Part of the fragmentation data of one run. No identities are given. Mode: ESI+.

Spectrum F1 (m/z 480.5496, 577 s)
107.087 (101)
113.845 (81)
123.089 (142)
123.909 (80)
125.056 (103)
147.077 (97)
149.100 (81)
172.993 (136)
184.073 (138)
184.883 (153)
202.165 (85)
206.887 (103)
208.213 (126)
212.237 (89)
223.058 (76)
228.229 (70)
241.162 (109)
253.038 (87)
256.268 (91)
311.113 (70)
337.098 (178)
349.155 (74)
382.269 (78)
404.356 (116)
422.666 (126)
423.210 (99)
462.370 (95)
480.547 (999)

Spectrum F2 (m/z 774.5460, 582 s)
152.009 (117)
247.022 (106)
254.819 (183)
256.817 (205)
274.042 (110)
283.836 (101)
327.102 (104)
331.724 (110)
355.221 (97)
372.739 (123)
377.983 (95)
397.759 (99)
400.726 (117)
422.392 (113)
423.099 (119)
430.693 (104)
432.694 (101)
488.656 (152)
550.610 (214)
556.604 (95)
579.795 (102)
598.695 (97)
610.607 (124)
620.476 (115)
664.620 (108)
684.522 (99)
771.502 (108)
774.549 (999)

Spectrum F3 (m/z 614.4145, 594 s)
97.058 (176)
106.853 (164)
107.083 (144)
117.109 (171)
118.088 (154)
134.089 (159)
136.083 (186)
140.904 (166)
147.015 (144)
151.011 (580)
163.094 (156)
166.045 (161)
167.041 (372)
168.037 (999)
169.037 (176)
177.111 (136)
184.886 (139)
196.870 (136)
233.169 (174)
249.161 (146)
293.172 (183)
313.027 (164)
329.171 (221)
399.200 (146)
401.428 (154)
432.681 (146)
469.363 (573)
521.323 (233)

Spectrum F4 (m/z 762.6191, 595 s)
80.944 (220)
97.070 (223)
100.113 (203)
180.971 (240)
203.102 (190)
256.815 (340)
258.068 (210)
275.132 (216)
312.778 (290)
316.776 (190)
362.829 (403)
374.780 (193)
388.711 (276)
390.720 (223)
392.850 (233)
430.697 (303)
432.690 (879)
434.701 (363)
488.662 (306)
490.655 (383)
544.616 (263)
546.605 (999)
548.606 (380)
550.603 (536)
550.693 (210)
552.605 (323)
604.592 (196)
665.516 (193)

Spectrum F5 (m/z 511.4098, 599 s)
82.944 (95)
95.082 (97)
107.081 (107)
133.085 (103)
133.101 (107)
138.906 (114)
162.997 (101)
184.883 (105)
189.018 (130)
196.864 (93)
198.990 (118)
237.104 (84)
248.164 (120)
256.808 (86)
309.152 (118)
323.184 (103)
328.127 (116)
329.176 (215)
331.173 (101)
337.107 (185)
371.153 (86)
425.212 (88)
454.249 (139)
469.317 (145)
470.330 (84)
508.584 (153)
509.546 (105)
511.410 (999)

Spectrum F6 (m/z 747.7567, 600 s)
196.862 (223)
200.850 (277)
233.020 (147)
312.784 (454)
316.778 (157)
354.191 (147)
367.779 (307)
369.781 (388)
370.739 (461)
371.775 (248)
372.737 (999)
373.772 (194)
374.733 (844)
422.779 (201)
423.739 (334)
424.784 (162)
425.737 (385)
426.779 (218)
427.734 (564)
428.697 (861)
429.116 (165)
429.736 (292)
430.696 (678)
432.689 (300)
469.322 (228)
475.783 (165)
482.740 (155)
506.289 (147)

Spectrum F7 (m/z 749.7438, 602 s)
101.069 (166)
117.073 (186)
254.821 (166)
256.817 (181)
271.085 (159)
302.814 (157)
312.773 (191)
314.763 (152)
316.777 (154)
320.777 (154)
369.772 (186)
370.732 (186)
372.736 (760)
374.734 (519)
376.737 (278)
396.749 (162)
425.737 (266)
427.738 (263)
428.701 (584)
429.730 (206)
430.697 (999)
432.694 (316)
480.744 (410)
483.699 (186)
485.705 (236)
488.652 (239)
534.773 (154)
692.289 (152)

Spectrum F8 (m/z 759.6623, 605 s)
139.027 (271)
145.093 (263)
154.046 (263)
195.064 (254)
196.863 (426)
221.931 (267)
233.029 (314)
254.821 (676)
256.816 (999)
372.740 (448)
376.727 (400)
416.972 (284)
428.694 (362)
430.702 (344)
432.692 (452)
434.687 (749)
436.686 (500)
468.893 (336)
486.660 (306)
488.659 (861)
489.690 (327)
544.617 (306)
545.653 (383)
546.611 (689)
548.608 (655)
550.604 (357)
560.830 (297)
623.251 (254)

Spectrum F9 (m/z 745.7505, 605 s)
169.031 (161)
196.833 (163)
196.865 (471)
217.939 (172)
254.821 (161)
258.816 (248)
314.778 (435)
316.775 (471)
365.785 (278)
366.812 (168)
367.782 (927)
369.777 (539)
370.742 (325)
371.776 (318)
372.737 (999)
374.734 (630)
420.787 (163)
422.783 (174)
423.748 (195)
424.781 (172)
425.747 (278)
426.780 (172)
427.737 (469)
430.691 (378)
432.699 (185)
477.790 (201)
478.742 (384)
480.746 (174)

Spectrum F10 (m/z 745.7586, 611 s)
178.082 (165)
191.103 (151)
236.159 (197)
238.106 (149)
254.821 (282)
256.823 (314)
263.207 (174)
314.782 (199)
316.779 (323)
335.362 (151)
364.825 (151)
367.781 (375)
369.780 (549)
370.741 (554)
371.774 (206)
372.737 (999)
374.735 (558)
376.730 (151)
420.781 (158)
422.775 (224)
423.744 (466)
424.784 (160)
425.742 (493)
427.737 (174)
428.699 (201)
430.692 (323)
481.700 (264)
482.752 (188)

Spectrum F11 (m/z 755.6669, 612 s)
104.009 (132)
104.999 (134)
209.069 (155)
254.826 (218)
258.823 (157)
293.056 (151)
301.908 (128)
372.737 (297)
376.729 (182)
378.025 (132)
380.731 (161)
427.755 (124)
428.697 (272)
429.727 (151)
430.696 (719)
432.691 (588)
434.694 (576)
436.687 (272)
483.656 (124)
483.699 (168)
486.656 (446)
486.748 (218)
487.694 (124)
488.653 (923)
490.651 (999)
542.682 (138)
543.657 (134)
546.604 (153)

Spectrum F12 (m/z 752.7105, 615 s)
146.057 (113)
195.103 (118)
228.157 (116)
254.822 (224)
256.820 (233)
258.817 (146)
314.777 (144)
357.868 (108)
372.739 (162)
374.735 (349)
376.733 (228)
427.739 (265)
428.698 (270)
429.744 (139)
430.696 (655)
430.777 (108)
431.730 (152)
432.692 (999)
434.691 (383)
436.690 (124)
446.955 (124)
482.735 (133)
483.704 (126)
485.695 (124)
486.660 (223)
487.696 (170)
488.652 (355)
538.692 (121)

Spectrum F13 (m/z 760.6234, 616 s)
91.059 (205)
312.780 (201)
320.335 (144)
362.829 (144)
364.911 (166)
370.733 (146)
374.734 (146)
382.813 (140)
385.758 (207)
386.708 (135)
388.712 (279)
428.698 (194)
430.696 (319)
432.692 (654)
434.690 (303)
438.741 (148)
443.715 (137)
444.679 (137)
486.657 (371)
488.653 (349)
490.650 (999)
544.624 (199)
546.612 (646)
548.609 (702)
549.104 (172)
550.605 (602)
552.601 (164)
667.498 (164)

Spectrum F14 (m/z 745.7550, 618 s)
154.058 (143)
198.861 (203)
254.822 (187)
256.817 (151)
312.777 (177)
314.776 (173)
316.777 (205)
365.787 (203)
367.782 (334)
369.779 (381)
370.743 (260)
371.774 (423)
372.739 (999)
374.738 (385)
420.793 (207)
422.775 (149)
423.744 (242)
424.778 (318)
425.738 (349)
427.738 (334)
428.702 (524)
429.736 (171)
430.696 (459)
430.730 (137)
476.743 (161)
477.780 (175)
478.747 (175)
482.728 (159)

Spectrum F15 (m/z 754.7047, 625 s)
198.870 (86)
254.823 (156)
256.823 (182)
314.777 (92)
316.770 (103)
361.274 (100)
372.730 (250)
374.730 (241)
376.736 (188)
385.756 (81)
427.730 (94)
430.698 (471)
432.694 (999)
432.781 (103)
434.692 (451)
436.684 (198)
436.712 (139)
480.759 (83)
483.699 (113)
485.696 (92)
486.663 (284)
487.692 (108)
488.654 (785)
490.653 (281)
492.651 (132)
506.394 (85)
542.711 (104)
544.612 (168)

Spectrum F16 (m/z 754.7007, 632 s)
198.862 (97)
233.020 (87)
254.821 (352)
256.817 (430)
296.147 (90)
370.740 (186)
372.736 (151)
374.737 (229)
376.733 (96)
427.741 (91)
428.700 (118)
429.723 (219)
430.696 (404)
432.691 (999)
434.688 (473)
436.693 (106)
485.694 (135)
486.654 (193)
487.692 (181)
488.653 (635)
489.680 (100)
490.653 (331)
492.651 (166)
536.719 (105)
544.611 (93)
546.605 (210)
548.614 (103)
586.972 (90)

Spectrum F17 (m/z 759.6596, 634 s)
176.031 (201)
191.125 (225)
211.045 (245)
224.059 (215)
226.132 (218)
254.822 (542)
256.818 (566)
291.231 (242)
374.735 (549)
378.717 (215)
385.744 (211)
386.708 (242)
428.700 (361)
430.696 (760)
432.691 (907)
434.689 (409)
436.685 (440)
438.686 (205)
441.854 (211)
486.655 (208)
487.692 (504)
488.653 (822)
490.704 (266)
544.697 (211)
546.613 (961)
548.610 (999)
550.607 (293)
587.547 (307)

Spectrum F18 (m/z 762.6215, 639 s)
80.946 (209)
196.864 (182)
198.858 (264)
254.821 (235)
256.820 (502)
258.817 (360)
260.814 (204)
312.777 (256)
314.774 (209)
370.742 (235)
372.738 (330)
374.736 (357)
428.690 (309)
429.082 (182)
430.695 (375)
432.689 (418)
434.686 (341)
436.690 (275)
488.650 (616)
490.652 (999)
492.651 (965)
544.606 (248)
546.615 (526)
548.610 (796)
550.606 (611)
552.600 (222)
587.539 (336)
588.550 (235)

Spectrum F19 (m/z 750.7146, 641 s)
196.860 (170)
254.823 (160)
256.819 (206)
258.818 (154)
314.779 (107)
343.230 (108)
369.776 (119)
370.733 (160)
370.745 (186)
373.782 (226)
374.734 (760)
376.731 (302)
378.729 (140)
427.736 (315)
428.696 (254)
430.695 (999)
431.732 (136)
432.691 (848)
432.784 (110)
434.691 (185)
434.796 (131)
480.743 (128)
481.701 (113)
482.741 (140)
483.700 (179)
485.693 (383)
486.656 (272)
488.655 (434)

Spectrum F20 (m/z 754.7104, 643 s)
177.867 (150)
198.863 (257)
254.822 (147)
256.818 (245)
258.817 (145)
314.787 (141)
359.392 (123)
370.745 (223)
372.739 (291)
374.734 (293)
376.729 (182)
378.738 (145)
427.733 (254)
428.694 (270)
429.741 (132)
430.696 (522)
430.744 (139)
431.737 (257)
432.690 (802)
434.689 (727)
436.689 (163)
483.707 (270)
485.691 (202)
486.659 (393)
487.692 (341)
488.652 (999)
490.653 (767)
538.702 (148)

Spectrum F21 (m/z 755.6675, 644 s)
254.820 (277)
256.820 (205)
258.816 (207)
312.781 (107)
314.781 (120)
316.777 (83)
370.742 (148)
372.739 (193)
374.735 (105)
376.733 (113)
383.755 (77)
428.697 (111)
430.696 (477)
431.724 (111)
432.695 (796)
434.690 (594)
436.692 (153)
438.686 (81)
485.701 (72)
486.659 (305)
487.690 (115)
488.656 (999)
489.688 (86)
490.654 (614)
494.650 (90)
544.614 (127)
546.618 (102)
548.606 (71)

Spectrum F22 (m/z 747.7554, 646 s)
117.054 (154)
256.817 (208)
258.816 (214)
289.731 (148)
294.893 (152)
314.777 (214)
316.777 (270)
318.765 (160)
369.776 (486)
370.739 (734)
371.777 (203)
372.736 (999)
374.735 (914)
376.735 (180)
424.774 (278)
425.739 (601)
426.784 (163)
427.742 (419)
428.700 (819)
429.734 (237)
430.696 (826)
432.692 (250)
477.786 (152)
478.738 (208)
480.743 (282)
481.706 (218)
482.730 (218)
533.770 (165)

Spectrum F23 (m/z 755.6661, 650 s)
203.094 (123)
233.029 (139)
254.818 (244)
256.822 (295)
258.810 (149)
312.787 (163)
316.776 (162)
370.731 (188)
372.738 (237)
374.733 (193)
376.735 (156)
383.753 (121)
428.700 (133)
429.737 (146)
430.693 (537)
431.736 (156)
432.692 (773)
434.691 (585)
436.686 (177)
483.707 (125)
485.692 (197)
486.657 (481)
487.689 (202)
488.655 (999)
489.688 (172)
490.651 (902)
544.616 (237)
546.615 (267)

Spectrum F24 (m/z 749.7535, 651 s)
196.865 (160)
200.854 (127)
223.881 (120)
254.820 (251)
256.816 (362)
312.784 (206)
370.742 (306)
372.740 (471)
374.736 (760)
376.733 (422)
391.764 (131)
425.740 (315)
427.736 (268)
428.705 (355)
429.735 (379)
430.699 (912)
431.736 (131)
432.696 (999)
434.687 (247)
476.749 (138)
480.735 (257)
481.705 (129)
482.742 (197)
483.696 (351)
485.700 (144)
486.655 (178)
488.653 (444)
488.721 (124)

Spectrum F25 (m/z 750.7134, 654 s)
248.017 (89)
254.827 (131)
256.817 (96)
370.740 (121)
371.777 (91)
372.740 (216)
374.733 (212)
376.731 (298)
378.729 (94)
424.783 (78)
427.740 (270)
428.701 (274)
428.766 (75)
429.735 (113)
430.694 (999)
430.750 (84)
432.693 (414)
434.692 (200)
436.116 (74)
481.699 (216)
483.702 (224)
485.695 (150)
486.662 (145)
488.657 (268)
490.681 (111)
533.740 (98)
538.705 (92)
541.664 (81)

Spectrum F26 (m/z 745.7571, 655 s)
196.065 (187)
196.864 (204)
249.123 (184)
254.821 (258)
256.823 (299)
314.777 (313)
365.177 (192)
365.790 (247)
367.782 (663)
369.776 (715)
370.737 (999)
371.780 (393)
372.739 (887)
374.736 (431)
376.726 (497)
420.786 (187)
422.805 (284)
423.743 (712)
424.776 (215)
425.741 (758)
427.735 (525)
428.695 (606)
430.697 (594)
478.740 (204)
483.695 (224)
510.993 (190)
530.782 (224)
613.278 (192)

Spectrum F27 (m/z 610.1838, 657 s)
141.093 (98)
149.043 (202)
150.045 (89)
167.053 (153)
221.084 (178)
222.090 (98)
239.092 (115)
240.093 (131)
267.000 (153)
267.995 (161)
268.975 (174)
281.052 (111)
285.006 (383)
286.014 (107)
299.060 (308)
300.058 (100)
301.056 (176)
310.308 (112)
327.331 (128)
343.153 (91)
344.978 (127)
355.067 (999)
356.070 (246)
357.072 (133)
373.077 (119)
416.035 (148)
418.991 (86)
420.996 (103)

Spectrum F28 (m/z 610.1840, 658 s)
135.168 (163)
147.062 (165)
148.060 (158)
149.041 (467)
200.853 (175)
221.080 (289)
222.084 (182)
223.078 (177)
239.092 (442)
240.094 (282)
256.818 (156)
262.108 (153)
281.053 (224)
285.013 (214)
286.006 (160)
299.059 (933)
299.306 (158)
300.057 (233)
301.742 (156)
311.183 (151)
345.975 (328)
355.070 (999)
356.069 (471)
357.066 (297)
377.074 (153)
401.983 (202)
418.989 (340)
489.080 (175)

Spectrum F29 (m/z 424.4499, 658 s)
88.077 (155)
138.901 (98)
140.906 (91)
186.908 (123)
190.019 (112)
191.023 (105)
196.870 (89)
200.196 (275)
219.182 (123)
223.883 (107)
228.223 (80)
229.080 (132)
255.113 (162)
280.217 (107)
281.139 (107)
284.296 (96)
305.028 (116)
312.323 (73)
341.196 (91)
354.655 (68)
354.734 (55)
363.147 (150)
422.286 (107)
424.452 (999)

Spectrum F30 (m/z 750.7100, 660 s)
196.861 (133)
197.914 (127)
254.821 (168)
256.815 (201)
258.816 (161)
314.784 (188)
370.739 (271)
372.736 (563)
374.732 (326)
376.729 (166)
378.727 (181)
422.779 (120)
425.252 (115)
425.740 (123)
427.735 (271)
428.697 (349)
428.775 (110)
429.737 (310)
430.696 (935)
431.727 (135)
432.691 (999)
434.685 (321)
481.693 (142)
483.699 (224)
485.703 (163)
486.654 (258)
487.693 (184)
488.651 (456)

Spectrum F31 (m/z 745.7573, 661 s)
254.823 (216)
314.775 (183)
318.772 (250)
344.181 (155)
365.775 (190)
367.781 (567)
369.780 (708)
370.742 (416)
371.772 (255)
372.736 (999)
372.795 (170)
373.772 (293)
374.732 (483)
376.735 (222)
422.785 (199)
423.742 (300)
424.787 (199)
425.742 (503)
427.735 (395)
428.702 (468)
430.693 (451)
432.684 (155)
476.746 (162)
477.787 (209)
478.733 (201)
480.743 (246)
483.714 (220)
619.709 (300)

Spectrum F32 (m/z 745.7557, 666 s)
83.059 (328)
175.096 (179)
198.862 (202)
256.820 (325)
314.780 (199)
316.777 (184)
367.784 (366)
369.775 (517)
370.740 (583)
371.773 (245)
372.738 (999)
374.734 (994)
376.732 (318)
420.782 (220)
422.778 (394)
423.741 (487)
424.783 (184)
425.744 (517)
427.733 (451)
428.700 (447)
430.699 (479)
432.690 (179)
478.743 (187)
481.701 (214)
483.696 (333)
663.442 (214)
675.317 (179)
685.433 (451)

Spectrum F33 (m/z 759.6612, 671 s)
101.066 (145)
140.906 (117)
196.864 (130)
198.862 (275)
254.822 (330)
256.818 (647)
258.818 (255)
260.816 (116)
312.784 (158)
314.781 (155)
370.744 (117)
372.735 (429)
374.735 (256)
376.730 (161)
383.756 (114)
428.697 (113)
430.696 (410)
432.692 (617)
434.691 (317)
436.685 (110)
486.656 (120)
488.655 (999)
543.652 (174)
544.624 (282)
546.613 (511)
547.649 (110)
548.611 (708)
550.602 (262)

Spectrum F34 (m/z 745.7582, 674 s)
131.070 (148)
254.823 (262)
256.820 (197)
279.151 (170)
312.782 (141)
314.777 (309)
316.773 (157)
318.778 (148)
319.817 (172)
329.152 (155)
366.822 (204)
369.781 (488)
370.741 (307)
371.779 (262)
372.739 (999)
374.736 (591)
388.788 (148)
420.783 (208)
423.746 (246)
424.781 (325)
425.738 (423)
427.736 (269)
428.707 (457)
430.696 (546)
476.744 (179)
478.745 (211)
480.745 (157)
482.735 (159)

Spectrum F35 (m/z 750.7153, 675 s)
193.115 (108)
254.825 (507)
256.824 (143)
258.818 (130)
370.743 (175)
372.739 (632)
374.735 (251)
376.731 (270)
404.285 (114)
423.264 (108)
427.737 (372)
428.705 (532)
429.729 (159)
430.698 (999)
432.691 (697)
434.689 (252)
481.698 (176)
482.229 (108)
482.742 (191)
483.703 (121)
484.730 (129)
485.695 (173)
486.658 (324)
487.696 (162)
488.657 (295)
538.701 (137)
540.690 (125)
540.813 (140)

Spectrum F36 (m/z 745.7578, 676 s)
168.038 (129)
214.159 (125)
254.823 (152)
256.825 (211)
312.783 (173)
316.775 (146)
320.770 (204)
339.803 (140)
367.783 (206)
369.779 (580)
370.739 (530)
372.736 (999)
374.736 (271)
376.733 (213)
422.785 (146)
424.779 (140)
425.742 (624)
427.733 (359)
428.696 (290)
429.746 (148)
430.697 (294)
432.696 (200)
477.782 (142)
478.747 (136)
480.735 (181)
481.702 (280)
531.756 (165)
685.034 (129)

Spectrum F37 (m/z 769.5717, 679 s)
138.901 (263)
196.865 (323)
198.864 (320)
254.823 (484)
256.820 (999)
258.816 (490)
314.784 (285)
372.742 (635)
374.740 (463)
376.729 (222)
428.698 (356)
430.697 (591)
432.692 (276)
434.689 (389)
436.684 (304)
486.658 (255)
488.652 (668)
490.650 (824)
492.651 (553)
546.615 (282)
548.609 (556)
550.612 (386)
552.600 (298)
554.603 (274)
606.573 (370)
608.564 (402)
610.558 (222)
612.553 (216)

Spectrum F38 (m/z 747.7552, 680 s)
187.033 (161)
254.822 (155)
256.818 (350)
314.784 (174)
367.777 (459)
369.774 (309)
370.741 (531)
371.774 (281)
372.738 (975)
373.776 (189)
374.733 (683)
376.730 (324)
378.731 (157)
423.747 (202)
425.743 (405)
427.740 (579)
428.699 (679)
429.737 (316)
430.696 (999)
432.694 (281)
478.736 (263)
480.738 (148)
481.699 (279)
482.727 (307)
485.699 (279)
486.654 (146)
493.141 (146)
535.748 (174)

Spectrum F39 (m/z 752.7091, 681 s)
196.884 (196)
256.823 (142)
261.819 (117)
312.783 (116)
318.776 (152)
370.746 (122)
372.736 (172)
374.735 (291)
374.825 (127)
376.734 (193)
378.729 (158)
427.739 (146)
428.700 (380)
430.695 (748)
431.732 (168)
432.695 (999)
434.689 (424)
467.316 (113)
480.737 (130)
482.733 (135)
483.703 (135)
485.696 (249)
486.661 (365)
487.692 (128)
488.653 (838)
489.690 (122)
490.653 (402)
544.607 (172)

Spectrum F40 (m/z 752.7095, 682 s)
196.863 (177)
198.862 (121)
202.853 (104)
254.820 (318)
256.822 (203)
355.311 (131)
370.747 (145)
372.733 (119)
374.733 (373)
376.733 (106)
376.790 (151)
378.292 (109)
427.731 (143)
428.698 (250)
430.697 (999)
432.692 (781)
434.694 (310)
436.686 (158)
480.728 (126)
481.701 (192)
483.700 (169)
483.836 (109)
485.696 (203)
486.656 (335)
486.715 (121)
487.695 (281)
488.656 (463)
490.654 (279)

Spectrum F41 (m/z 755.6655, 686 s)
152.004 (168)
196.863 (181)
215.840 (161)
231.124 (157)
253.981 (157)
254.821 (416)
256.821 (393)
314.778 (206)
370.739 (179)
372.745 (236)
374.728 (201)
376.729 (263)
428.697 (422)
429.724 (354)
430.693 (464)
432.691 (937)
434.691 (879)
436.691 (230)
436.730 (232)
485.700 (345)
486.655 (595)
487.693 (172)
488.654 (999)
489.690 (153)
494.656 (164)
544.613 (195)
546.612 (356)
548.611 (329)

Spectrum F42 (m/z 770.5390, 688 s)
78.019 (207)
196.863 (341)
198.860 (280)
200.859 (221)
254.823 (483)
256.820 (999)
258.816 (248)
312.778 (460)
314.783 (582)
358.764 (227)
370.743 (250)
372.738 (568)
374.730 (437)
428.701 (396)
430.697 (644)
432.692 (722)
434.683 (291)
462.897 (213)
486.657 (198)
488.660 (623)
492.651 (402)
503.299 (204)
546.618 (367)
550.609 (472)
552.608 (221)
608.564 (282)
610.563 (347)
664.528 (221)

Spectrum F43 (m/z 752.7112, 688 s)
196.862 (91)
215.038 (92)
230.769 (86)
239.151 (83)
254.824 (194)
256.822 (200)
258.816 (142)
310.165 (86)
369.793 (86)
372.736 (125)
374.737 (274)
376.731 (279)
386.007 (84)
405.974 (83)
428.703 (132)
429.737 (120)
430.697 (999)
432.695 (321)
434.692 (269)
477.031 (111)
483.699 (242)
485.697 (280)
486.473 (95)
486.660 (315)
488.657 (508)
490.653 (422)
492.650 (112)
544.619 (182)

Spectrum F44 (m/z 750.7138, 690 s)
223.088 (118)
254.822 (308)
256.818 (171)
258.816 (123)
313.275 (112)
367.786 (161)
370.742 (240)
372.740 (402)
374.737 (708)
376.730 (298)
400.172 (112)
423.740 (154)
424.782 (145)
425.737 (123)
427.746 (284)
428.703 (551)
429.738 (397)
430.699 (893)
432.693 (999)
434.695 (194)
481.703 (240)
482.746 (208)
483.699 (240)
484.744 (113)
485.702 (171)
486.662 (472)
488.654 (269)
490.658 (115)

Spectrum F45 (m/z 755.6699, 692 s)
140.903 (112)
193.120 (117)
198.863 (139)
251.063 (116)
254.822 (200)
256.821 (334)
366.992 (128)
372.742 (137)
374.727 (217)
376.732 (114)
427.740 (132)
428.701 (141)
429.738 (143)
430.693 (558)
432.694 (799)
434.691 (582)
434.738 (157)
467.363 (110)
485.694 (247)
486.656 (557)
487.689 (166)
488.656 (811)
490.651 (999)
541.652 (338)
543.647 (114)
544.612 (195)
546.617 (381)
548.603 (119)

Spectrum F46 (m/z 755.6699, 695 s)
167.068 (132)
169.117 (126)
189.162 (145)
234.017 (130)
254.820 (208)
256.817 (289)
316.779 (156)
372.734 (326)
374.730 (230)
376.732 (128)
380.730 (166)
428.698 (320)
430.696 (684)
432.692 (999)
434.692 (473)
436.688 (137)
483.693 (144)
484.742 (132)
485.697 (170)
486.657 (241)
487.691 (149)
488.655 (763)
490.652 (847)
492.654 (260)
541.658 (159)
544.619 (287)
545.665 (144)
546.610 (350)

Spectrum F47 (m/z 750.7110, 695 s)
80.945 (139)
90.985 (141)
139.077 (135)
195.067 (141)
254.822 (347)
258.812 (147)
312.782 (227)
314.779 (172)
370.740 (251)
371.782 (159)
372.738 (574)
374.737 (574)
376.732 (237)
378.737 (155)
427.734 (405)
428.698 (698)
430.694 (999)
431.729 (168)
432.692 (735)
434.690 (423)
482.739 (190)
483.697 (182)
485.699 (157)
486.660 (280)
487.699 (225)
488.654 (264)
498.666 (145)
535.726 (188)

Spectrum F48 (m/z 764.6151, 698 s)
82.943 (205)
198.856 (250)
254.823 (490)
256.817 (384)
299.189 (151)
314.776 (196)
316.775 (240)
356.263 (199)
370.736 (477)
372.734 (388)
374.730 (339)
428.705 (283)
430.698 (319)
432.688 (444)
434.692 (328)
486.658 (220)
488.651 (516)
490.651 (296)
496.660 (218)
496.690 (220)
546.619 (220)
548.609 (608)
550.608 (999)
552.609 (643)
587.549 (216)
604.575 (263)
606.568 (406)
608.562 (248)

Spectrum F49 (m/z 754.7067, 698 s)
147.012 (118)
186.126 (155)
196.864 (162)
218.083 (118)
254.824 (366)
256.818 (158)
258.818 (308)
370.742 (247)
372.734 (226)
374.734 (146)
376.729 (138)
382.763 (142)
428.705 (158)
429.737 (131)
430.694 (510)
432.693 (309)
434.688 (348)
436.687 (249)
482.738 (158)
483.699 (129)
484.735 (227)
485.698 (184)
486.663 (477)
488.655 (996)
489.699 (189)
490.651 (999)
543.733 (126)
544.615 (118)

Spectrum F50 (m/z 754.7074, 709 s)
198.861 (109)
254.821 (208)
256.822 (112)
258.816 (146)
270.864 (104)
311.111 (104)
312.791 (129)
318.199 (96)
363.005 (121)
372.736 (189)
374.732 (306)
376.729 (119)
376.849 (111)
413.103 (103)
428.702 (261)
430.698 (617)
432.697 (918)
434.688 (483)
451.769 (99)
485.698 (119)
486.660 (366)
488.656 (597)
489.689 (103)
490.654 (999)
492.651 (304)
516.984 (106)
544.621 (179)
546.618 (189)

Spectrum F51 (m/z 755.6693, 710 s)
90.976 (169)
247.092 (177)
254.071 (166)
254.825 (219)
256.821 (343)
258.814 (372)
296.124 (169)
360.831 (180)
370.745 (166)
370.752 (174)
372.743 (247)
374.733 (380)
376.730 (200)
428.703 (255)
430.699 (507)
431.729 (258)
432.692 (898)
434.693 (473)
436.695 (208)
486.659 (500)
487.694 (333)
488.654 (999)
489.689 (203)
490.657 (958)
492.653 (494)
543.666 (312)
544.605 (268)
546.614 (380)

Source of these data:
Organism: Porites
Instrument: maXis
Study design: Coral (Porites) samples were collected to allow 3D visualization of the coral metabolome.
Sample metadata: material: coral tissue
Study: 3D Coral Metabolomics
Accession: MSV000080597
